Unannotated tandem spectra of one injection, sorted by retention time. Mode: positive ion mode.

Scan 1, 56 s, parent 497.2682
311.1601 11
244.1139 35
236.1236 14
187.0881 54
169.1124 10
156.0608 11
155.0589 100
129.0769 12
127.0610 67
70.0315 13

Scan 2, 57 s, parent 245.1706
198.0762 8
197.0733 100
169.0760 7
142.0444 4
141.0417 55
87.0687 4
86.0655 82
86.0292 7
84.0498 3
69.0361 8

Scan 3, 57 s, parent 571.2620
571.2639 100
417.1742 6
312.1556 21
255.1308 23
247.0963 8
175.0983 6
167.0602 7
155.0590 17
127.0609 19
70.0317 6

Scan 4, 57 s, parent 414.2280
301.1387 33
244.1136 78
226.1020 37
189.0673 41
169.0757 40
155.0588 100
141.0784 39
127.0610 72
86.0656 22
70.0317 33

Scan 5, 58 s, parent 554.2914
554.2913 21
301.1385 40
244.1140 51
226.1018 27
169.0762 16
156.0609 12
155.0589 100
136.0508 14
127.0611 59
70.0317 12

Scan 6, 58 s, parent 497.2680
311.1604 11
244.1140 35
236.1235 14
187.0882 53
169.1122 12
156.0609 11
155.0589 100
129.0768 13
127.0611 70
70.0317 15

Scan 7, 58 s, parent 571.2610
571.2641 100
417.1743 9
312.1560 23
255.1309 25
247.0965 16
167.0603 10
158.0699 7
155.0591 25
127.0611 30
70.0318 10

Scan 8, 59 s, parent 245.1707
198.0767 7
197.0731 100
169.0760 7
142.0451 4
141.0418 54
123.0293 3
86.0655 68
86.0291 8
84.0495 4
69.0363 6

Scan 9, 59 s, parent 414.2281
301.1386 29
244.1137 74
226.1018 40
189.0674 59
183.1289 33
169.0759 40
155.0588 100
141.0779 42
127.0611 72
70.0318 41

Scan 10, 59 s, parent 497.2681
311.1601 12
244.1139 36
236.1235 13
187.0879 51
169.1121 11
156.0606 12
155.0588 100
129.0768 17
127.0610 70
70.0315 15

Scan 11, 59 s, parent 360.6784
235.1032 12
226.1023 18
176.0976 28
156.0545 14
129.0769 86
116.0437 50
110.0436 100
86.0656 21
84.0497 24
70.0318 17

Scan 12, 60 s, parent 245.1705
198.0763 5
197.0731 90
169.0758 6
141.0415 49
120.0544 6
86.0656 100
86.0289 6
84.0493 6
84.0132 4
69.0364 9

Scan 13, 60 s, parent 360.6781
226.1017 20
176.0978 26
156.0548 18
129.0769 94
120.0541 16
116.0436 51
110.0435 100
86.0653 25
84.0496 26
70.0317 20

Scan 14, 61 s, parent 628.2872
628.2873 100
626.3256 34
369.1802 9
312.1555 14
294.1442 12
237.1194 8
189.0677 12
173.0713 9
155.0590 12
127.0611 10

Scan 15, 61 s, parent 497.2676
268.1263 17
244.1135 32
187.0879 49
169.1123 12
156.0592 14
155.0588 100
129.0770 30
127.0611 67
110.0435 12
70.0317 17

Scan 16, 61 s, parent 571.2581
571.2628 100
417.1737 16
312.1556 22
268.1154 10
255.1307 25
247.0961 30
167.0601 10
155.0589 46
127.0610 53
70.0317 15

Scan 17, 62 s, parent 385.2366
217.1003 3
185.1447 14
174.0742 9
173.0710 100
129.0768 4
110.0435 3
86.0655 12
72.0473 6
70.0317 15

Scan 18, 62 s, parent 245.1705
197.0727 27
141.0419 13
120.0548 9
110.0432 8
87.0682 7
86.0654 100
84.0495 13
84.0130 5
70.0322 6
69.0361 10

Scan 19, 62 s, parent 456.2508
456.2513 100
343.1628 46
268.1256 24
209.0744 25
189.1038 21
155.0587 23
143.0940 19
129.0768 17
127.0607 21
70.0316 17

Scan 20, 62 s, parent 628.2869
628.2866 100
626.3248 42
369.1786 10
312.1552 14
294.1436 12
237.1191 7
189.0675 16
173.0709 21
155.0590 18
127.0609 14

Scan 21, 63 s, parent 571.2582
571.2632 100
417.1740 16
312.1558 22
268.1161 10
255.1310 25
247.0963 32
167.0602 10
155.0590 48
127.0611 58
70.0317 15

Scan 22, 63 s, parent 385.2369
217.1012 4
185.1451 13
174.0745 10
173.0712 100
129.0767 4
110.0438 3
86.0656 13
72.0477 6
70.0317 17

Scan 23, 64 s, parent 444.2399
286.1635 28
256.1143 19
211.1264 24
183.1292 100
155.0590 60
129.0768 23
127.0611 41
110.0435 16
86.0654 18
70.0317 38

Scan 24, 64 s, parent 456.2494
456.2502 100
343.1630 44
286.1636 32
183.1294 63
171.0555 70
155.0588 57
143.0577 32
129.0767 30
127.0611 41
70.0317 34

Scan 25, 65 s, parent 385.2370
217.1009 7
185.1451 14
174.0742 9
173.0712 100
143.0942 3
129.0768 4
110.0440 4
86.0654 15
72.0476 7
70.0317 21

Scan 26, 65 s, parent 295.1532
137.0544 8
136.0511 100
120.0542 4
119.0225 25
91.0240 23

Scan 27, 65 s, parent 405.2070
405.2062 32
232.0999 9
231.0967 50
186.0719 15
147.0893 31
130.0609 42
129.0768 33
121.0576 10
120.0543 100
84.0496 26

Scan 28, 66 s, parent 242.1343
197.1099 83
169.1127 17
141.0783 18
129.0770 24
129.0411 17
120.0539 14
110.0436 23
86.0655 100
84.0497 31
84.0131 94

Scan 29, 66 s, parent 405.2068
405.2065 29
232.0995 8
231.0967 44
186.0715 15
147.0894 29
130.0611 42
129.0767 30
121.0576 9
120.0543 100
84.0495 29

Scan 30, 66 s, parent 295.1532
137.0543 9
136.0510 100
119.0226 25
91.0241 23

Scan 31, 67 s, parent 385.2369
217.1010 11
185.1450 14
174.0742 9
173.0711 100
143.0940 7
129.0767 5
110.0433 6
86.0655 15
72.0476 7
70.0317 21

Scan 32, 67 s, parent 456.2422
456.2484 54
353.2089 34
286.1631 43
183.1294 100
171.0553 97
155.0589 74
143.0574 37
129.0769 38
127.0609 46
70.0318 32

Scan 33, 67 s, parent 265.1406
166.0644 14
121.0577 9
120.0543 100
110.0437 6
103.0255 9
84.0494 5
72.0477 44
70.0318 3

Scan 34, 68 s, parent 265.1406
166.0647 13
131.0241 3
121.0573 8
120.0542 100
110.0435 4
103.0256 9
84.0498 3
72.0476 41

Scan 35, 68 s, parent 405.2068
405.2062 28
232.0998 9
231.0966 48
186.0717 16
147.0893 31
130.0611 45
129.0769 32
121.0576 11
120.0544 100
84.0495 30

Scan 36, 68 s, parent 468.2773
468.2767 78
260.1824 14
209.0742 60
182.0802 13
181.0771 100
147.0893 41
130.0609 29
129.0768 28
86.0654 14
84.0497 13

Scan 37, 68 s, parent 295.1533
137.0541 9
136.0511 100
119.0224 24
91.0240 22
84.0495 3

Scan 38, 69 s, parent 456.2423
456.2491 44
353.2087 36
286.1630 44
183.1291 93
171.0555 100
155.0586 76
143.0579 39
129.0769 45
127.0610 55
70.0318 33

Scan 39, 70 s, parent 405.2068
405.2064 27
231.0967 46
186.0719 15
147.0894 28
136.0512 12
130.0610 41
129.0769 36
120.0544 100
86.0656 10
84.0497 29

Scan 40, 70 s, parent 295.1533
137.0542 8
136.0511 100
129.0770 4
120.0540 4
119.0226 24
110.0437 4
91.0242 23
84.0495 4

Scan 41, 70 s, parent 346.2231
233.1337 7
215.1213 7
199.1615 20
143.0941 33
129.0766 20
120.0534 8
110.0436 10
87.0690 6
86.0656 100
72.0477 11

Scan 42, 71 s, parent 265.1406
166.0647 14
131.0231 3
121.0575 8
120.0543 100
110.0433 4
103.0254 8
84.0496 3
72.0476 43

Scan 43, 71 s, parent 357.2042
226.1023 15
169.0765 11
155.0589 88
143.0938 15
141.0782 17
129.0766 23
127.0609 100
110.0435 22
86.0656 24
70.0316 38

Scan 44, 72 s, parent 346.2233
215.1217 8
199.1616 19
143.0940 31
129.0767 23
120.0539 9
110.0437 12
87.0687 8
86.0656 100
84.0496 7
72.0477 10

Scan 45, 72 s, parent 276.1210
231.0962 12
186.0716 11
129.0765 4
121.0575 9
120.0543 100
110.0436 3
103.0258 6
91.0242 3
84.0496 4
84.0129 13

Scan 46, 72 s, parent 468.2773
468.2765 66
209.0743 55
182.0802 14
181.0771 100
147.0893 40
130.0610 30
129.0768 25
86.0655 14
84.0496 14
70.0317 16

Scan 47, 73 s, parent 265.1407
166.0642 13
131.0240 3
129.0763 3
121.0574 7
120.0544 100
110.0436 6
103.0255 9
84.0497 4
72.0476 39
70.0315 3

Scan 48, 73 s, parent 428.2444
329.1712 16
272.1469 37
254.1353 29
226.1385 25
197.1095 30
170.1156 13
169.1122 100
155.0589 81
127.0609 43
70.0316 24

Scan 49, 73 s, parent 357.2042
226.1014 12
169.0766 12
155.0588 85
141.0783 17
129.0766 23
127.0608 100
110.0434 27
86.0654 20
84.0495 12
70.0315 41

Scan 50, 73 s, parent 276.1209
231.0961 13
186.0713 11
144.0568 4
129.0767 3
121.0574 9
120.0543 100
110.0430 3
103.0261 6
84.0495 4
84.0129 13

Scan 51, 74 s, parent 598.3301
598.3297 100
430.1871 17
407.1970 8
379.2012 15
308.1240 8
268.1262 12
260.1101 12
171.0554 6
155.0591 6
129.0772 9

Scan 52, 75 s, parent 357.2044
226.1019 16
169.0764 14
155.0586 96
141.0782 19
129.0771 27
127.0610 100
110.0435 35
86.0654 17
84.0494 14
70.0317 40

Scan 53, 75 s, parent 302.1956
199.1621 12
189.1038 12
188.0501 5
129.0771 8
120.0543 8
110.0436 12
87.0680 4
86.0655 100
84.0496 11
70.0316 9

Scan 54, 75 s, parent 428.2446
329.1714 15
272.1468 40
254.1351 28
226.1384 23
197.1096 30
175.0870 13
169.1122 100
155.0588 87
127.0610 49
70.0317 27

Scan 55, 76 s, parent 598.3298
598.3297 100
430.1872 16
407.1972 7
379.2009 15
308.1248 8
268.1254 10
260.1096 12
171.0554 6
155.0589 6
129.0769 9

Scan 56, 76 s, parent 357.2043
226.1013 14
156.0571 15
155.0587 84
143.0939 16
141.0780 17
129.0764 31
127.0607 100
110.0435 36
86.0657 21
70.0316 39

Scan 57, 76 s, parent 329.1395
188.0504 5
165.0327 6
136.0509 12
121.0574 9
120.0543 100
116.0437 7
110.0435 5
103.0257 11
86.0658 10
70.0317 4

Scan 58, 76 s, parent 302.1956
199.1620 8
189.1037 9
157.1111 10
129.0767 9
120.0546 7
110.0437 12
87.0683 4
86.0655 100
84.0496 11
70.0317 8

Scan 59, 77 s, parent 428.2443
329.1718 15
272.1470 37
254.1352 27
226.1383 23
197.1095 27
175.0873 13
169.1122 100
155.0589 82
127.0610 48
70.0317 28

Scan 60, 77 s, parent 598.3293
598.3295 100
430.1870 18
407.1970 7
379.2008 15
308.1243 10
268.1255 11
260.1099 14
171.0553 8
155.0590 7
129.0769 12

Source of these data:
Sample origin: Paenibacillus
Mass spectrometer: impact HD
Study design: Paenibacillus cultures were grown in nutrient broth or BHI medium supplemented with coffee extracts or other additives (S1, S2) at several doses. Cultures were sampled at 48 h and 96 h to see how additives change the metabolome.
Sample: time: 48 h; material: bacterial culture extract; medium: Nutrient Broth
Project: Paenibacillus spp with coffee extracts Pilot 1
